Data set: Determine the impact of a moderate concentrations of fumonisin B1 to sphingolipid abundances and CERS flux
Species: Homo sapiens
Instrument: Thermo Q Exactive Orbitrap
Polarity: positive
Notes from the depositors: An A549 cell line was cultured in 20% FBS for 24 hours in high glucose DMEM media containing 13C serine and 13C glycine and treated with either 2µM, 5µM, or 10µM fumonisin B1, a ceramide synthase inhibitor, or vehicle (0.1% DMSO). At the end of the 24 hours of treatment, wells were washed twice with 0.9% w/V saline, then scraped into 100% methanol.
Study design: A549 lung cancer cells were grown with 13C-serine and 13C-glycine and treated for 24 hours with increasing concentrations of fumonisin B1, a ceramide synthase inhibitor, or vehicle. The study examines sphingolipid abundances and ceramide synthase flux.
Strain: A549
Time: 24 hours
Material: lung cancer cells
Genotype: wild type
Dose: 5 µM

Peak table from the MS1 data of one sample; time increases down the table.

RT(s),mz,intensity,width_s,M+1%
442,346.180,1.5e5,5,28
442,327.326,1.5e5,6,-
442,365.342,2.9e5,6,27
442,400.379,2.6e5,5,25
443,383.352,6.0e5,6,26
443,405.334,3.8e5,6,22
443,289.274,2.0e5,22,19
443,242.284,1.5e5,7,17
444,482.406,6.0e5,6,22
444,397.368,1.6e5,6,26
445,454.293,6.3e5,5,21
445,336.326,2.4e5,6,24
445,321.206,1.5e5,5,20
447,480.309,4.4e5,5,26
447,350.327,2.5e5,33,19
447,333.300,1.7e5,46,-
447,297.240,6.1e5,5,17
447,504.309,2.9e5,5,30
448,292.285,1.2e6,5,18
449,289.253,1.7e5,5,19
449,438.379,4.2e5,7,-
449,283.263,2.7e5,18,-
450,492.324,1.7e6,5,32
450,475.298,8.4e5,5,27
450,497.280,2.1e5,5,25
451,329.190,3.2e5,5,26
451,352.321,1.6e5,7,24
453,544.338,6.8e5,5,28
453,253.214,3.2e5,5,14
453,299.258,2.2e5,20,19
453,515.388,6.2e5,5,28
453,453.394,2.0e5,8,29
454,379.238,7.9e5,5,27
454,250.086,2.5e5,5,16
454,255.232,3.9e5,6,19
454,716.553,1.8e5,5,39
457,504.309,2.6e5,5,26
457,480.309,1.8e6,5,26
457,502.291,2.7e5,5,25
457,269.190,2.0e5,7,21
458,420.332,1.2e6,5,24
458,473.341,4.2e5,5,23
459,672.527,2.7e5,5,34
459,650.440,2.3e5,9,36
459,425.288,1.4e5,5,24
461,439.379,1.6e5,7,29
461,269.248,6.4e5,6,17
461,456.405,3.4e5,7,28
461,325.159,1.8e5,5,28
462,502.317,3.6e5,5,29
462,394.353,2.4e5,13,18
462,620.383,3.8e5,5,29
463,642.364,2.2e5,5,27
463,602.372,2.2e5,5,26
463,378.207,6.1e5,5,26
463,346.217,5.7e5,5,31
463,628.500,3.6e5,5,32
464,301.212,1.4e6,6,16
464,545.362,1.0e6,5,27
464,567.344,2.9e5,4,26
464,480.345,2.1e5,7,33
464,383.162,1.5e5,3,29
464,502.327,1.5e5,4,25
464,351.172,1.4e5,4,27
464,510.356,3.9e5,5,27
464,514.382,2.7e5,5,-
464,532.338,2.6e5,4,23
464,553.343,2.1e5,4,-
464,536.363,1.6e5,4,-
465,557.452,3.2e5,5,33
465,504.343,2.8e5,4,23
465,279.229,1.9e5,4,-
465,482.361,3.5e5,5,23
467,477.392,3.5e5,5,27
467,330.337,2.0e5,6,19
467,530.325,1.9e5,5,28
468,584.474,4.4e5,5,27
469,517.304,1.9e5,5,21
469,495.322,6.6e5,5,23
469,472.334,1.6e5,5,-
470,438.298,7.5e5,5,23
470,532.367,1.1e6,5,26
470,554.348,2.9e5,5,28
470,514.356,2.5e5,5,27
470,549.393,1.4e5,5,29
471,346.217,6.1e5,5,25
472,271.206,1.1e6,9,19
472,540.448,5.1e5,5,29
472,351.326,2.1e5,6,22
473,272.259,3.6e5,5,16
473,255.232,3.6e5,6,16
475,554.177,4.5e5,5,36
475,335.222,2.2e5,6,20
475,305.248,1.9e5,8,20
477,285.243,1.8e5,5,18
478,496.422,5.4e5,6,24
478,353.342,1.2e6,5,25
478,370.368,6.1e5,5,25
480,313.274,3.2e5,6,19
481,525.376,3.7e5,7,14
481,637.308,7.6e5,4,-
481,730.571,4.9e5,3,32
481,546.356,3.3e5,4,-
481,654.335,3.1e5,4,35
482,464.315,3.3e5,5,25
482,430.390,2.1e5,13,-
483,452.396,6.8e5,5,24
483,684.398,2.6e5,15,41
483,435.369,2.5e5,5,-
483,457.351,1.5e5,5,-
485,421.369,2.4e5,8,32
485,686.544,9.2e5,5,30
487,427.390,2.0e5,6,28
489,642.516,9.9e5,5,33
489,391.342,3.6e5,4,21
489,486.321,3.0e5,5,22
490,408.369,5.9e5,5,19
490,920.690,2.2e5,5,47
490,413.324,2.2e5,4,35
490,445.366,1.7e5,10,26
490,562.328,6.6e5,5,25
490,487.280,5.7e5,5,23
490,506.361,2.9e5,5,35
491,604.313,3.9e5,5,27
491,440.410,2.9e5,7,28
491,354.337,1.4e5,5,-
491,631.331,1.7e5,6,-
492,423.384,5.1e5,8,31
492,405.373,3.3e5,8,-
493,490.460,2.2e5,5,29
493,598.490,9.3e5,5,34
493,876.664,2.2e5,6,52
494,536.318,3.7e5,5,23
495,482.325,1.4e6,5,29
495,504.307,4.6e5,5,28
495,341.306,2.4e5,6,21
495,506.314,2.3e5,5,24
495,484.332,7.9e5,5,18
495,526.289,2.6e5,5,25
496,447.382,1.2e6,6,28
496,680.451,5.3e5,5,37
496,425.400,4.8e5,5,26
496,407.389,2.5e5,6,42
497,364.343,5.3e5,5,19
497,347.316,3.4e5,4,16
497,442.426,2.9e5,6,31
497,461.398,2.9e5,6,31
497,369.298,2.5e5,5,22
497,832.638,2.4e5,5,49
497,532.341,2.0e5,5,29
498,353.267,1.1e6,5,21
498,331.285,6.7e5,5,20
498,313.274,4.9e5,6,21
498,348.311,2.6e5,5,19
499,554.464,8.5e5,5,29
499,586.315,2.8e5,5,25
500,436.356,1.5e5,6,-
500,550.388,9.1e5,6,29
500,572.370,1.4e5,6,30
501,311.295,2.8e5,8,22
501,788.612,2.8e5,6,42
503,543.420,9.2e5,5,29
503,327.290,2.2e5,11,21
503,565.401,1.9e5,5,25
504,510.438,6.5e5,5,28
504,303.290,3.6e5,5,17
504,320.316,2.2e5,5,20
504,325.272,2.0e5,5,17
505,678.472,2.0e5,8,43
505,744.585,2.8e5,5,38
505,393.298,1.6e5,6,22
505,508.341,1.5e5,5,34
505,706.467,1.4e5,8,49
506,538.388,2.1e5,5,31
507,495.442,1.6e5,8,31
509,501.372,3.1e5,5,29
509,360.353,2.0e5,5,22
510,700.559,2.9e5,5,37
511,466.411,3.9e5,5,21
511,449.384,1.4e5,6,25
512,814.627,1.6e5,5,47
514,508.377,5.4e5,6,27
514,459.266,4.5e5,5,28
514,651.382,3.4e5,5,37
515,656.532,3.3e5,5,35
515,498.452,2.8e5,7,29
516,481.426,2.2e5,7,31
516,770.600,2.1e5,5,44
516,538.388,5.5e5,5,32
516,542.413,4.5e5,5,-
516,581.375,4.3e5,4,26
516,503.408,4.2e5,7,30
516,623.359,2.7e5,5,30
516,439.319,2.7e5,4,-
517,506.327,6.0e5,4,26
517,510.393,4.6e5,5,31
517,560.370,4.5e5,4,24
517,635.497,4.5e5,5,36
517,530.359,3.0e5,4,25
517,357.147,1.6e5,14,-
517,546.354,1.6e5,5,-
517,613.515,4.1e5,4,43
517,564.395,3.7e5,4,-
517,517.424,3.2e5,5,38
517,383.284,2.5e5,6,-
517,422.384,2.2e5,5,-
517,629.480,2.1e5,5,-
517,591.534,1.9e5,4,51
517,497.382,1.9e5,5,-
517,405.358,1.7e5,4,-
517,667.556,1.6e5,5,44
517,673.364,1.5e5,5,35
517,561.450,1.5e5,8,-
517,736.648,1.5e5,5,-
517,891.771,1.4e5,5,59
517,541.421,1.4e5,4,-
518,307.261,4.8e5,4,27
518,532.375,4.1e5,4,33
518,607.498,1.8e5,4,45
518,353.285,1.7e5,5,-
518,505.424,1.7e5,6,-
518,421.329,1.6e5,5,-
519,589.481,1.5e5,7,50
519,628.196,7.0e5,5,50
519,355.070,2.7e5,5,18
519,457.193,2.0e5,4,34
519,463.377,1.5e5,10,-
520,369.352,1.0e6,5,27
520,533.455,6.1e5,4,29
520,575.465,5.4e5,6,39
520,511.284,2.5e5,5,29
520,436.264,2.1e5,5,34
520,393.298,1.9e5,6,-
520,397.147,1.9e5,86,-
520,308.144,1.7e5,3,-
520,731.693,1.6e5,76,-
520,483.361,1.4e5,4,-
520,545.336,9.3e5,5,27
520,360.352,4.2e5,5,20
520,480.312,3.3e5,5,28
520,407.314,3.1e5,5,26
520,488.312,2.8e5,5,28
520,612.505,2.6e5,5,-
520,510.294,1.7e5,5,-
521,466.330,8.6e5,5,23
521,726.574,2.1e5,5,42
524,439.358,2.2e5,5,42
524,424.283,1.6e5,5,27
525,408.309,8.1e5,5,24
526,568.480,2.3e5,5,33
526,682.548,2.1e5,5,38
526,463.415,1.8e5,7,-
526,363.253,3.6e5,11,23
528,358.368,6.1e5,6,24
531,638.522,1.7e5,5,36
532,524.453,2.0e5,4,-
532,561.278,1.9e5,11,39
532,340.394,1.7e5,16,24
532,1036.774,1.6e5,5,52
533,473.282,1.5e6,5,33
533,417.219,2.3e5,5,30
533,393.373,1.6e5,7,30
533,490.309,1.9e5,5,30
533,313.274,1.5e5,6,-
536,992.748,1.6e5,5,65
536,594.495,1.5e5,5,31
537,395.389,1.1e6,5,27
537,412.415,5.9e5,5,26
537,417.371,2.5e5,6,25
539,408.309,4.9e5,5,26
539,948.721,2.2e5,6,59
539,327.290,1.4e5,6,20
541,463.415,2.1e5,7,33
541,474.314,1.9e5,5,35
542,552.403,5.6e5,5,29
543,379.319,2.3e5,5,20
543,904.695,3.3e5,5,50
543,355.321,1.9e5,5,21
543,313.274,1.7e5,6,-
544,357.300,2.0e5,5,25
545,379.282,1.9e5,5,19
546,465.431,4.0e5,8,-
546,482.457,2.6e5,8,27
547,447.420,2.8e5,8,-
548,860.668,4.2e5,5,44
548,487.413,1.7e5,9,31
548,401.342,1.7e5,6,29
549,489.428,1.2e6,5,31
549,467.446,3.7e5,5,31
550,484.473,3.9e5,5,28
550,503.444,2.9e5,5,31
550,376.342,2.8e5,5,19
550,449.436,1.6e5,6,32
550,381.298,1.0e6,5,21
550,359.316,5.6e5,5,19
550,341.305,4.7e5,5,21
551,310.310,1.4e6,5,20
551,332.292,3.5e5,5,-
552,816.642,5.5e5,5,45
552,657.235,2.5e5,5,29
552,905.479,1.5e5,5,107
552,927.461,1.5e5,5,95
555,399.347,1.7e5,6,28
555,421.329,2.7e5,6,24
556,772.615,6.2e5,5,37
558,312.326,4.6e5,5,21
558,559.470,1.6e5,8,37
560,702.214,7.5e5,4,52
561,728.589,6.3e5,5,46
564,423.323,2.9e5,4,32
564,342.337,3.1e5,5,16
565,313.321,6.8e5,5,21
565,325.310,2.0e5,6,20
566,684.563,5.8e5,5,36
566,311.294,3.3e5,6,23
566,536.408,1.4e5,6,35
567,561.486,2.3e5,7,37
568,336.326,8.0e5,5,22
568,358.308,1.7e5,5,22
569,538.424,2.6e5,6,32
569,545.454,2.6e5,7,-
569,523.472,2.6e5,8,38
570,540.499,2.9e5,8,35
570,360.326,2.2e5,5,29
570,704.531,1.5e5,7,-
570,494.361,8.1e5,5,30
570,516.343,2.2e5,5,-
570,538.325,1.4e5,5,-
571,617.512,1.5e5,18,-
571,371.163,2.2e5,26,-
571,383.331,1.9e5,6,-
572,429.240,1.8e6,5,25
572,819.517,8.6e5,4,63
572,640.536,7.0e5,5,44
572,436.342,5.2e5,5,26
572,663.454,3.1e5,4,-
572,358.331,2.3e5,4,-
572,408.311,2.1e5,3,-
572,449.337,3.5e5,5,-
572,538.444,2.6e5,4,-
572,495.269,1.6e5,5,-
572,1371.812,1.5e5,5,-
572,836.595,1.4e5,9,-
573,441.334,2.5e5,5,-
573,1189.706,2.4e5,4,52
573,716.634,2.0e5,4,-
573,325.126,5.9e5,5,-
573,760.301,1.7e5,6,-
573,422.326,1.4e5,4,-
574,901.521,3.1e5,4,-
574,923.503,2.0e5,4,-
574,575.503,1.9e5,10,-
574,792.568,1.8e5,4,-
576,710.455,1.5e5,5,46
576,371.316,1.3e6,6,24
576,388.342,2.9e5,6,23
576,393.297,2.6e5,5,31
577,596.510,4.7e5,5,28
578,752.529,2.1e5,6,49
578,730.547,4.3e5,6,41
579,505.462,2.2e5,7,31
580,360.290,4.9e5,4,23
580,343.263,1.6e5,4,-
581,358.368,1.6e5,5,-
582,623.645,1.2e6,4,39
582,334.308,1.1e6,5,20
582,320.292,3.8e5,5,19
582,609.629,3.2e5,4,46
582,645.627,2.0e5,4,39
582,401.341,1.7e5,6,31
583,407.350,1.7e5,5,-
583,387.362,1.6e5,5,30
583,552.484,4.6e5,4,27
584,749.544,2.1e5,6,-
585,336.290,6.2e5,5,20
585,319.263,4.4e5,5,23
586,368.425,1.1e6,19,25
588,776.298,1.0e6,6,32
589,798.280,6.0e5,7,29
590,508.458,2.2e5,5,25
590,435.420,1.7e5,7,40
590,580.434,1.5e5,5,31
591,571.397,1.8e5,4,-
591,730.255,1.5e5,5,-
592,545.282,1.0e6,7,39
592,540.327,8.2e5,7,40
592,792.292,2.5e5,6,37
592,814.274,2.2e5,5,31
592,561.256,1.8e5,6,32
593,437.436,1.3e6,5,27
593,454.462,6.8e5,5,27
593,459.417,2.0e5,6,46
593,766.545,4.7e5,5,-
593,749.544,4.0e5,6,41
594,681.428,2.6e5,5,46
594,698.455,1.9e5,5,67
595,705.414,2.2e5,5,60
595,716.405,1.4e5,6,62
595,772.302,2.1e5,9,-
595,790.313,1.5e5,7,-
